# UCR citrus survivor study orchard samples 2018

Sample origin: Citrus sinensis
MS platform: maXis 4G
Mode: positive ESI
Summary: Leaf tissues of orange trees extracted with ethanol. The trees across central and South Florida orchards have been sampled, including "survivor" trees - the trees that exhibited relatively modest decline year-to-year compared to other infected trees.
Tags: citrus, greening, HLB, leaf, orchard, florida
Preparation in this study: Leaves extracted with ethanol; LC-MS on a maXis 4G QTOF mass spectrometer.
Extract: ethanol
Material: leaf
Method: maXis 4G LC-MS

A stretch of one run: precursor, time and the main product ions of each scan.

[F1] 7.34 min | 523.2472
136.9332(66) 180.1844(58) 184.0720(335) 265.0832(999) 266.0875(226) 267.0973(135) 281.0759(297) 282.0845(50) 283.2213(92) 286.1544(55) 293.2010(77) 295.1540(73) 299.0829(69) 317.1814(71) 405.1213(71) 433.3042(55) 521.1313(51) 523.2510(921)

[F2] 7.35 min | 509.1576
195.0022(110) 251.0663(497) 252.0689(32) 265.0841(242) 266.0871(54) 269.0784(163) 280.1295(32) 281.0790(999) 282.0869(166) 283.2226(40) 299.0905(165) 300.0951(58) 303.0506(30) 313.2682(51) 371.1084(37) 507.2175(48) 507.2703(319) 507.3211(39)

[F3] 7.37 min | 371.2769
121.0646(63) 129.0627(44) 131.0478(38) 134.0018(37) 149.1327(73) 159.0370(59) 160.0409(40) 163.1504(35) 203.1680(44) 225.0539(37) 253.1186(40) 286.0648(45) 311.1168(38) 314.1384(39) 327.1579(47) 349.0633(39) 369.1387(47) 371.2755(999)

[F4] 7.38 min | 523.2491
141.0179(53) 184.0719(236) 229.0896(89) 235.0609(57) 251.0728(56) 265.0843(540) 266.0923(63) 267.0969(101) 269.2138(54) 281.0803(211) 293.1697(72) 293.2161(144) 339.2963(85) 362.0981(56) 375.1105(59) 387.1085(67) 521.3505(58) 523.2515(999)

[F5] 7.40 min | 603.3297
81.0325(181) 121.0315(93) 123.0405(95) 125.0562(198) 135.1170(91) 243.1691(319) 273.0916(104) 280.0903(106) 345.1984(110) 345.2408(999) 345.9583(95) 346.2443(447) 349.1417(568) 350.1424(138) 377.1247(108) 545.3291(116) 584.2021(119) 600.4146(110)

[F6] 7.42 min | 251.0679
81.0687(173) 91.0530(139) 118.9185(260) 121.1013(158) 136.9323(383) 154.9412(537) 164.9618(299) 172.9585(166) 182.9749(237) 195.0628(116) 200.9817(257) 217.0718(109) 218.9950(228) 228.9788(106) 236.0972(225) 239.0016(111) 247.0979(148) 251.0695(999)

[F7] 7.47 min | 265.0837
97.1004(110) 99.0806(60) 120.0949(80) 134.0571(196) 147.1148(90) 170.0898(96) 177.0399(93) 179.0578(136) 189.0666(103) 201.0607(100) 219.1068(133) 220.9826(76) 225.9874(80) 230.0868(100) 246.0396(106) 247.0964(100) 263.2319(110) 265.0798(999)

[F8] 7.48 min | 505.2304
124.9376(276) 170.9806(279) 229.0845(167) 251.0685(839) 259.1003(196) 264.0818(86) 265.0832(269) 266.1110(83) 281.0783(865) 281.1580(84) 282.0845(120) 285.1164(118) 332.2048(80) 391.2308(83) 395.3463(88) 459.1844(91) 503.3560(739) 505.2295(999)

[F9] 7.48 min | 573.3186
81.0302(111) 125.0563(198) 137.0589(101) 229.0881(96) 243.1739(385) 251.0688(141) 287.0704(78) 327.1696(75) 329.2073(83) 345.2401(999) 346.2411(87) 347.2521(140) 349.1407(682) 349.1960(81) 350.1442(134) 361.0614(173) 372.1740(83) 379.6529(84)

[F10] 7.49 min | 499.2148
84.0822(121) 85.0649(128) 182.9730(167) 218.9926(184) 230.0700(137) 236.1503(273) 243.1061(199) 259.0958(555) 268.1050(277) 317.1811(360) 384.1058(197) 471.1847(338) 481.3709(210) 497.1979(141) 497.2469(150) 497.2888(126) 497.3645(292) 499.2137(999)

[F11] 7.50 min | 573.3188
81.0275(201) 95.0836(91) 107.0891(96) 109.1016(129) 125.0578(104) 163.1463(297) 183.0987(104) 197.0809(114) 230.1450(89) 243.1730(579) 343.0680(98) 345.2379(999) 346.2504(197) 349.1403(575) 379.0756(110) 505.2291(152) 570.2250(281) 571.2545(112)

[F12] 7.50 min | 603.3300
107.0854(116) 125.0605(90) 166.0683(81) 243.1716(435) 244.1757(196) 257.0667(101) 262.9186(121) 271.0788(117) 272.0660(230) 281.0751(99) 310.1100(116) 340.1536(303) 345.2415(999) 346.2444(132) 347.2354(75) 349.1419(411) 355.0038(75) 573.2042(80)

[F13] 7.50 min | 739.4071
146.0612(315) 164.1433(243) 238.2168(195) 265.0828(195) 270.1172(243) 281.0804(662) 284.1993(286) 301.0389(214) 397.2839(192) 412.1204(203) 417.1835(438) 463.1107(203) 474.2055(210) 475.2034(224) 585.2659(246) 586.2684(235) 737.5870(192) 739.4038(999)

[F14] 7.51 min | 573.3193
81.0305(526) 125.0560(223) 163.1464(85) 183.0966(104) 243.1732(373) 244.1762(95) 261.1797(69) 288.0880(71) 317.2062(71) 345.2394(999) 346.2424(265) 349.1413(715) 350.1424(85) 361.0547(111) 411.7426(86) 414.2151(75) 571.1199(82) 571.2253(83)

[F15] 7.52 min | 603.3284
125.0582(236) 133.0993(113) 183.0969(97) 218.0386(92) 243.1708(519) 244.1812(139) 270.0739(94) 281.0791(275) 344.0490(92) 345.2377(725) 346.2476(173) 349.1415(999) 349.2349(102) 361.2419(120) 379.2841(162) 386.1070(125) 601.3265(157) 601.4152(113)

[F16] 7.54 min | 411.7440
115.1091(76) 119.0845(52) 213.0611(81) 221.0451(53) 245.1182(53) 259.1013(108) 274.0750(54) 281.0586(52) 341.2032(93) 347.2557(53) 352.4172(56) 377.2223(91) 386.1277(59) 387.1095(88) 409.1843(56) 409.2138(96) 409.2713(64) 411.7454(999)

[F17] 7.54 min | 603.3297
81.0324(128) 95.0843(133) 125.0574(251) 167.0760(81) 184.0914(90) 230.9970(98) 243.1734(474) 281.0806(195) 339.1381(133) 343.1731(128) 344.2212(104) 345.2412(999) 346.2438(306) 349.1424(667) 379.2835(314) 380.2874(151) 491.1570(119) 505.2268(82)

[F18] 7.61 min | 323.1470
81.0688(66) 169.0979(85) 175.0398(89) 201.0555(82) 213.0544(79) 220.1844(70) 228.0711(85) 239.0746(100) 241.0501(122) 271.0977(107) 281.0800(457) 282.0888(70) 285.1215(77) 297.0963(70) 299.0878(116) 300.0946(92) 321.1566(73) 323.1441(999)

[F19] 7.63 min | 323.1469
118.0731(64) 134.9952(62) 156.0335(62) 213.0562(89) 226.0654(83) 229.0840(80) 239.0705(179) 241.0484(111) 253.0783(83) 255.0746(70) 281.0763(701) 281.3146(102) 282.0863(89) 285.1094(87) 290.0773(163) 299.0924(129) 321.2100(86) 323.1471(999)

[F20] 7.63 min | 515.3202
129.0705(62) 200.0859(66) 209.0781(66) 243.1062(101) 245.2299(80) 259.0964(248) 303.0522(70) 309.2154(64) 312.0846(68) 333.1578(83) 338.0753(74) 349.1144(67) 362.6586(67) 410.1224(63) 488.6905(66) 512.3331(96) 513.3112(141) 515.3203(999)

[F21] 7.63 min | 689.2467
455.1584(163) 483.1632(194) 523.1570(140) 527.1612(308) 528.1528(218) 537.1804(152) 539.1935(198) 540.1903(225) 556.1940(146) 570.1702(150) 602.2339(318) 603.2386(172) 615.2070(416) 617.2144(146) 643.2020(999) 644.2081(486) 645.2121(337) 689.2559(181)

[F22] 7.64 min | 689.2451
259.0253(135) 259.0874(214) 482.1252(135) 483.1565(252) 485.1766(142) 487.1680(172) 511.4848(150) 523.1683(202) 528.1402(155) 539.1918(386) 570.1980(204) 602.2347(344) 615.2121(182) 618.2149(159) 643.2067(999) 644.2057(625) 645.2087(299) 689.2519(396)

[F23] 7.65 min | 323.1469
97.0689(63) 134.0182(43) 135.0315(42) 170.1531(44) 175.0307(68) 183.0800(76) 212.0792(38) 213.0521(70) 217.0444(70) 239.0733(165) 271.1022(66) 276.9977(40) 281.0782(690) 282.0815(54) 297.1119(72) 299.0922(50) 321.2032(43) 323.1472(999)

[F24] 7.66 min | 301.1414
135.0819(62) 147.0404(51) 159.0431(68) 163.0758(107) 175.0386(199) 177.0324(51) 181.1246(83) 186.1343(53) 198.0714(51) 229.0891(139) 231.1028(119) 241.0331(53) 241.0832(56) 241.1420(82) 244.1009(49) 290.0836(164) 299.1629(77) 301.1389(999)

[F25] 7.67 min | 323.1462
158.1059(52) 183.0797(155) 200.0470(72) 211.0807(56) 213.0481(91) 229.0912(76) 245.1188(55) 249.1519(51) 250.9419(52) 266.0948(77) 271.0960(167) 281.0776(668) 290.0829(52) 297.1175(87) 299.0839(124) 314.0863(80) 321.1494(56) 323.1483(999)

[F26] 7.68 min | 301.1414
131.0473(76) 162.0089(65) 163.0428(154) 167.1153(78) 169.1054(63) 175.0388(217) 181.0873(74) 195.1077(86) 220.9137(88) 229.0858(80) 231.0980(72) 233.1138(65) 241.1494(70) 253.0458(82) 269.1479(68) 281.0756(108) 285.1853(67) 301.1375(999)

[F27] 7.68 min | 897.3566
153.0186(999) 177.0142(99) 193.0124(95) 195.0114(143) 195.0270(114) 219.0283(110) 315.0486(208) 316.0558(135) 349.0340(136) 589.2463(911) 590.2522(503) 591.2495(102) 613.2432(200) 614.2477(94) 699.2844(115) 717.2893(120) 718.2977(155) 733.2862(101)

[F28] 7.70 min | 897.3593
85.0292(215) 103.0416(208) 153.0182(726) 154.0195(176) 166.0571(218) 195.0274(316) 240.1164(179) 315.0473(273) 316.0580(309) 349.0384(228) 403.0464(185) 551.7238(172) 589.2419(999) 590.2563(557) 612.1726(205) 613.2501(228) 645.2422(195) 700.2999(179)

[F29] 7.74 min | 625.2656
169.0836(168) 223.1007(213) 229.0901(186) 301.1417(623) 303.1949(659) 437.2341(204) 501.2368(216) 520.2609(186) 547.2326(204) 565.2394(266) 583.2698(236) 591.2263(331) 592.2341(334) 607.2625(245) 622.0427(254) 622.1650(340) 623.2615(396) 625.2693(999)

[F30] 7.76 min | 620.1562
279.0961(174) 291.0905(145) 361.2254(171) 363.1076(148) 363.2140(185) 392.1330(165) 410.1194(196) 423.2801(154) 425.3497(165) 472.0993(470) 473.1193(148) 500.1044(151) 506.1644(187) 540.0067(162) 577.2266(207) 592.1661(280) 605.2404(389) 620.1531(999)

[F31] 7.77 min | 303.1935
82.9437(92) 93.0701(94) 107.0837(174) 135.0799(186) 146.0667(101) 159.0403(97) 159.0748(85) 163.0754(167) 176.0396(94) 203.0978(111) 215.0674(90) 245.1173(104) 246.1876(120) 272.0657(193) 282.0817(97) 290.0793(325) 301.1451(172) 303.1973(999)

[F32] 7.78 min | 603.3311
81.0288(92) 95.0834(107) 125.0555(217) 125.1010(80) 221.1516(102) 243.1719(324) 261.1851(83) 281.0745(145) 303.0567(74) 345.2420(999) 346.2417(331) 349.1428(735) 350.1460(162) 379.1210(75) 386.1119(103) 491.1558(126) 600.4155(141) 601.4292(71)

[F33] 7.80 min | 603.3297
81.0321(86) 125.0580(301) 134.0609(80) 147.1179(72) 183.1049(94) 203.1432(80) 243.1751(97) 261.1831(71) 272.0638(112) 301.0291(74) 345.2392(999) 346.2435(357) 347.1084(77) 349.1390(584) 367.1262(75) 395.1225(71) 600.4075(179) 601.3463(74)

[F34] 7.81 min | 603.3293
81.0302(135) 125.0556(239) 183.1018(112) 243.1747(267) 265.0835(86) 281.0806(142) 331.0499(81) 338.1112(105) 345.2401(999) 346.2458(232) 347.2537(86) 349.1434(852) 350.1356(78) 491.6520(193) 493.1453(82) 583.2226(109) 600.4146(168) 601.2313(124)

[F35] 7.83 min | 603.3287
81.0342(168) 121.1047(92) 125.0566(262) 126.0611(133) 192.0730(76) 207.1401(102) 229.0846(82) 243.1717(382) 244.1779(100) 280.1318(212) 301.0843(79) 345.2407(999) 346.2442(311) 349.1443(917) 379.0667(76) 527.0364(88) 567.2620(82) 600.4110(103)

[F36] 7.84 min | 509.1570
83.0863(71) 227.1978(55) 229.0860(62) 251.0713(345) 252.0715(110) 265.0856(222) 269.0751(77) 281.0783(999) 281.1303(60) 299.0919(153) 339.2888(152) 340.2997(72) 395.1107(60) 401.1329(70) 435.1790(77) 465.3251(134) 466.3316(61) 475.2901(62)

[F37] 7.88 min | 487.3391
135.0480(21) 214.0656(20) 243.1043(18) 245.1163(28) 259.0946(165) 260.1018(52) 266.0675(20) 282.0749(27) 321.2622(16) 346.2439(19) 370.1133(23) 371.0923(22) 372.1020(24) 379.1236(19) 386.1059(22) 397.3049(19) 485.3321(58) 487.3390(999)

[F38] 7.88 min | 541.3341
116.0347(15) 156.0355(16) 181.1268(17) 227.0696(16) 254.0071(17) 281.0779(277) 282.0795(49) 299.0898(50) 300.0948(19) 306.1092(14) 349.0526(22) 351.0720(17) 394.0548(15) 476.1472(16) 497.6566(18) 536.7633(19) 539.3373(20) 541.3345(999)

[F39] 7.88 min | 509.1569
208.1298(64) 229.0887(50) 251.0697(563) 252.0715(78) 261.1795(60) 265.0831(153) 266.0768(184) 267.0998(50) 269.0833(195) 281.0296(53) 281.0790(999) 282.0826(192) 285.0461(62) 299.0897(217) 300.0941(59) 393.1860(66) 401.1204(67) 476.5024(50)

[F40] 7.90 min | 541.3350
159.0317(44) 214.1258(46) 225.0806(52) 281.0806(888) 282.0803(247) 299.0892(133) 331.0506(100) 342.0775(45) 359.1090(65) 387.1130(58) 405.1220(49) 420.1518(44) 435.1469(95) 445.6723(46) 499.0011(46) 507.5006(51) 527.3598(46) 541.3344(999)

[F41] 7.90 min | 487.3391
97.1044(121) 189.0549(121) 202.0146(147) 205.0474(174) 217.0535(153) 229.0873(442) 243.0971(215) 250.1646(124) 259.0962(999) 260.0990(230) 265.0778(136) 272.0692(141) 281.0774(239) 285.0438(124) 296.0573(174) 337.9970(133) 391.1292(124) 487.3404(492)

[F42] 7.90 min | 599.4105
81.0348(311) 95.0847(279) 115.0521(164) 125.0590(140) 189.1210(191) 213.0539(191) 229.0848(142) 243.1759(244) 276.0794(140) 282.0791(234) 294.2258(140) 345.2419(999) 353.3180(142) 358.1487(153) 369.1061(226) 525.2552(153) 597.2628(166) 599.4026(508)

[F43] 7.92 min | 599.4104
80.9479(110) 81.0303(278) 97.0640(146) 125.0579(324) 227.1535(112) 238.8367(122) 259.0981(132) 261.1176(122) 274.0795(183) 281.0912(127) 323.0549(134) 345.2397(999) 346.2488(163) 354.1161(115) 369.1120(217) 375.2262(112) 507.3464(154) 599.4149(582)

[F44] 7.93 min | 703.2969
251.0688(84) 322.1123(66) 375.2149(71) 375.2618(63) 442.1415(66) 474.1720(91) 476.1225(61) 497.2572(89) 528.2155(61) 539.1933(78) 555.2573(90) 556.2670(148) 584.2571(106) 685.2897(167) 686.2895(128) 701.2388(60) 701.4612(61) 703.2979(999)

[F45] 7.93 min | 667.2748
125.0547(385) 243.1718(288) 259.0959(132) 339.2918(134) 345.2385(999) 349.1427(448) 459.1770(166) 493.2179(136) 535.2181(154) 590.2385(139) 607.2602(463) 608.2592(192) 622.2692(200) 623.2524(214) 649.2617(227) 650.2551(139) 665.3182(224) 667.2799(865)

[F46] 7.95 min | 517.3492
163.1469(29) 259.0969(126) 260.0840(30) 262.1046(30) 270.0679(30) 284.7769(33) 290.1172(30) 298.0995(37) 309.6761(28) 416.1101(39) 442.2166(33) 479.2666(30) 481.2580(29) 499.3313(31) 514.4203(29) 514.8240(41) 515.3276(69) 517.3501(999)

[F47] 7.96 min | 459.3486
95.0839(55) 151.0056(65) 155.0133(61) 163.1499(56) 175.0392(69) 183.0424(148) 187.0763(76) 191.1102(80) 203.1837(83) 212.0846(88) 221.1152(55) 229.0846(999) 230.0856(127) 231.0321(65) 337.2761(446) 428.1103(58) 457.2163(67) 457.3768(72)

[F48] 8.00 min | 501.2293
118.9195(67) 136.9312(229) 164.9632(134) 182.9748(125) 200.9839(116) 201.9845(55) 218.9902(76) 236.1487(62) 239.0034(59) 257.0089(122) 259.0963(136) 337.2050(193) 338.2080(93) 445.2085(131) 455.1932(87) 473.1994(302) 499.3436(70) 501.2285(999)

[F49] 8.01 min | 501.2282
118.9195(87) 136.9322(88) 154.9395(134) 164.9641(234) 182.9735(351) 200.9842(215) 218.9931(88) 236.1516(222) 238.9990(114) 257.0096(85) 281.0776(152) 319.1945(178) 337.2057(320) 338.2137(97) 473.2029(153) 482.3824(81) 498.3260(74) 501.2291(999)

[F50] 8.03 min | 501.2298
118.9208(72) 136.9309(119) 164.9645(193) 182.9716(234) 200.9848(89) 218.9912(128) 220.9916(67) 236.1469(197) 243.1021(102) 259.0956(159) 281.0800(130) 319.1996(198) 337.2040(277) 338.2072(88) 473.1953(290) 474.2053(71) 482.3888(101) 501.2287(999)

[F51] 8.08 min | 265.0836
109.1024(84) 134.0575(120) 135.0016(179) 159.0342(109) 163.1455(120) 164.0061(80) 178.0235(66) 181.1142(102) 195.0556(160) 200.0545(124) 212.1429(146) 218.0686(95) 221.9733(124) 223.0975(182) 228.1534(117) 243.1160(204) 248.0934(109) 265.0799(999)

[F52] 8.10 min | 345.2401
81.0305(999) 81.0559(138) 85.0635(150) 96.0882(196) 115.0723(138) 123.0486(171) 125.0586(501) 151.0766(150) 163.1478(205) 167.1012(138) 174.1439(192) 203.1744(142) 243.1687(723) 243.2195(138) 267.1133(155) 313.1231(150) 343.2167(196) 345.2446(836)

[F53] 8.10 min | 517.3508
127.0716(38) 133.0662(25) 206.0602(28) 213.0499(27) 214.9405(26) 229.0847(46) 245.1212(38) 259.0925(122) 311.1400(26) 321.2761(49) 337.2022(25) 353.0383(25) 378.0108(26) 425.6556(25) 455.3437(30) 515.2370(26) 515.3267(57) 517.3468(999)

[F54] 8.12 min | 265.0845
81.0703(182) 111.0780(127) 115.0059(136) 121.0712(173) 123.0159(186) 124.0864(173) 134.0671(182) 135.1159(154) 141.0172(159) 177.0397(186) 195.0580(182) 213.0638(150) 218.0640(173) 234.1114(159) 241.0473(164) 261.1346(127) 263.2027(150) 265.0832(999)

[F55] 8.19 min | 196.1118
106.0263(144) 112.9953(160) 113.9411(178) 115.0287(136) 121.1007(349) 122.1043(126) 131.0021(296) 134.0215(205) 139.1100(155) 149.0144(278) 152.0291(291) 161.0362(999) 170.0428(519) 175.0005(150) 179.0469(163) 182.0499(241) 191.0547(254) 193.0570(236)

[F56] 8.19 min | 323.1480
159.0491(71) 196.1069(81) 229.0550(91) 241.0473(125) 255.0587(72) 259.1069(96) 271.0961(152) 281.0378(88) 281.0788(487) 281.1144(77) 282.0812(165) 290.0860(104) 297.1140(77) 299.0913(290) 317.1743(78) 321.2011(94) 321.2403(272) 323.1471(999)

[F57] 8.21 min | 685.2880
281.0967(146) 403.1572(134) 405.2063(136) 417.1665(120) 418.1873(128) 431.1708(152) 447.2144(126) 448.2198(152) 462.2112(164) 475.1979(128) 489.2213(142) 517.2225(152) 518.2570(122) 591.2570(314) 592.2661(328) 595.2926(126) 623.2848(234) 685.2863(999)

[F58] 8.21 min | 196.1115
92.9978(140) 124.0401(137) 128.0598(518) 131.0021(205) 152.0307(686) 153.0349(126) 153.0708(244) 155.0802(140) 158.0683(151) 161.0390(999) 161.1344(129) 165.0673(165) 170.0420(536) 170.1107(151) 179.0495(381) 182.0508(259) 185.0561(169) 191.0607(180)

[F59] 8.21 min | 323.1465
93.0708(87) 115.9665(63) 170.0387(67) 185.0627(78) 211.0739(124) 217.0519(96) 239.0673(160) 241.0455(76) 243.0983(66) 255.0651(260) 281.0808(674) 282.0819(87) 285.1111(83) 299.0886(110) 300.0890(91) 311.1939(71) 321.2350(350) 323.1490(999)

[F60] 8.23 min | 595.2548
229.0845(132) 349.1453(128) 350.1470(94) 433.1585(82) 440.1120(128) 448.1949(90) 449.1922(123) 461.2029(79) 474.2432(82) 477.2278(92) 477.2648(154) 478.2538(113) 501.2289(124) 551.2676(999) 552.2699(541) 553.2745(100) 593.2386(193) 595.2574(799)

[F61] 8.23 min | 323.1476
109.0989(62) 128.0600(58) 177.0509(61) 197.0634(59) 203.0343(142) 211.0755(83) 213.0549(77) 229.0458(58) 239.0693(159) 253.0862(96) 260.1126(70) 264.9636(64) 281.0780(792) 282.0925(98) 297.1219(86) 300.0870(65) 321.2425(120) 323.1488(999)

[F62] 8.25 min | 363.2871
107.0846(41) 133.0864(31) 154.0734(31) 163.1116(30) 175.0358(27) 182.9764(29) 200.9821(53) 229.0892(109) 259.1618(42) 277.0334(30) 290.0941(27) 303.0469(52) 319.2009(30) 336.1901(29) 336.9353(29) 337.3865(28) 361.1644(66) 363.2867(999)

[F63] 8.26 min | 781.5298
89.0594(8) 164.0224(7) 192.8795(7) 217.0590(9) 221.0635(7) 259.1081(7) 281.0834(7) 282.0709(7) 357.1486(10) 360.2208(7) 393.2028(8) 459.1247(8) 485.2581(10) 501.1851(7) 617.3019(9) 777.5524(13) 778.5784(9) 781.5305(999)

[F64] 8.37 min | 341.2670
112.9897(48) 137.0572(51) 139.0059(48) 202.9944(50) 214.0466(47) 239.1265(50) 247.0960(57) 284.0499(51) 284.0739(48) 303.0530(103) 303.2720(48) 308.1766(92) 321.1259(56) 323.2812(56) 325.2581(56) 332.1065(71) 339.2575(92) 341.2673(999)

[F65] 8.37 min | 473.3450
147.0442(44) 151.0725(46) 187.0412(73) 221.0292(51) 224.9130(43) 229.0901(103) 230.0934(77) 243.1017(175) 245.1210(60) 247.0951(52) 251.0712(71) 275.0757(78) 348.0755(48) 371.1101(126) 380.1020(77) 466.1277(51) 471.3097(62) 473.3440(999)

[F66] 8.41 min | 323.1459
84.9570(73) 119.0881(99) 164.1462(70) 192.1807(59) 213.0513(109) 225.0925(83) 227.0707(62) 229.0596(70) 229.0885(65) 239.0716(129) 256.0599(56) 261.1353(64) 265.0785(97) 281.0817(639) 282.0886(117) 299.0884(305) 303.2365(62) 323.1482(999)

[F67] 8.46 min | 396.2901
81.0691(240) 113.0691(128) 121.0642(999) 133.0997(195) 138.0906(682) 161.1316(205) 175.1465(135) 177.1643(157) 207.1462(150) 229.0880(166) 232.1832(131) 258.0026(157) 259.2043(423) 281.0824(253) 303.0649(144) 349.0554(199) 386.1145(355) 396.2923(739)

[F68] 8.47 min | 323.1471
116.0385(103) 154.0772(72) 155.0872(84) 195.1148(151) 229.0544(90) 239.0605(70) 241.0487(327) 253.0901(158) 261.1032(81) 281.0797(538) 287.1506(84) 290.0745(107) 299.0931(215) 312.1861(88) 321.1463(107) 321.1596(112) 321.2366(239) 323.1491(999)

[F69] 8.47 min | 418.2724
118.0880(142) 122.9736(123) 123.1155(120) 135.0794(145) 141.0212(123) 154.9448(117) 156.0646(183) 162.1346(139) 220.0200(117) 292.0497(120) 312.7367(145) 349.2244(145) 386.1138(294) 389.0824(341) 390.0945(187) 416.2378(133) 416.3326(228) 418.2766(999)

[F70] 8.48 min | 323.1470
173.1321(50) 183.0797(49) 239.0693(113) 243.0617(48) 251.1577(69) 253.0868(60) 255.0655(47) 257.0807(76) 265.0926(46) 272.0707(81) 281.0782(326) 282.0894(170) 290.0888(59) 297.1052(81) 299.0921(198) 300.0913(79) 321.2425(52) 323.1468(999)

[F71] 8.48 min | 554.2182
181.0794(94) 231.0430(83) 253.1476(98) 259.0916(138) 276.0521(90) 284.0552(89) 296.0546(161) 310.1091(214) 329.1966(159) 338.1038(481) 339.1036(215) 378.9593(105) 387.1420(98) 413.1601(94) 437.6934(85) 524.1720(123) 551.3775(89) 554.2166(999)

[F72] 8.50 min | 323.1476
110.0959(80) 123.1133(89) 182.0811(72) 203.1843(72) 213.0531(93) 227.0717(100) 235.0749(117) 239.0660(102) 241.0493(95) 241.0903(128) 265.1059(95) 271.0898(96) 281.0786(665) 285.1158(76) 290.0826(98) 297.1072(117) 299.0906(202) 323.1467(999)

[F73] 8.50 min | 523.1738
75.9405(91) 139.0059(82) 156.8874(91) 163.1454(86) 250.0584(86) 265.0829(999) 265.1982(93) 266.0872(301) 267.1013(152) 281.0794(285) 295.2531(86) 308.0539(82) 311.0659(82) 325.0390(116) 415.2046(104) 479.3451(127) 521.3120(131) 521.3802(104)

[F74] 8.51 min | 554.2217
165.0571(112) 180.9775(110) 183.2158(145) 238.0901(103) 244.0493(101) 284.0664(124) 294.0465(110) 308.0977(154) 310.1078(358) 311.1085(159) 327.1658(117) 327.2411(105) 338.1051(173) 467.1299(124) 485.2028(96) 551.3174(105) 552.2281(147) 554.2194(999)
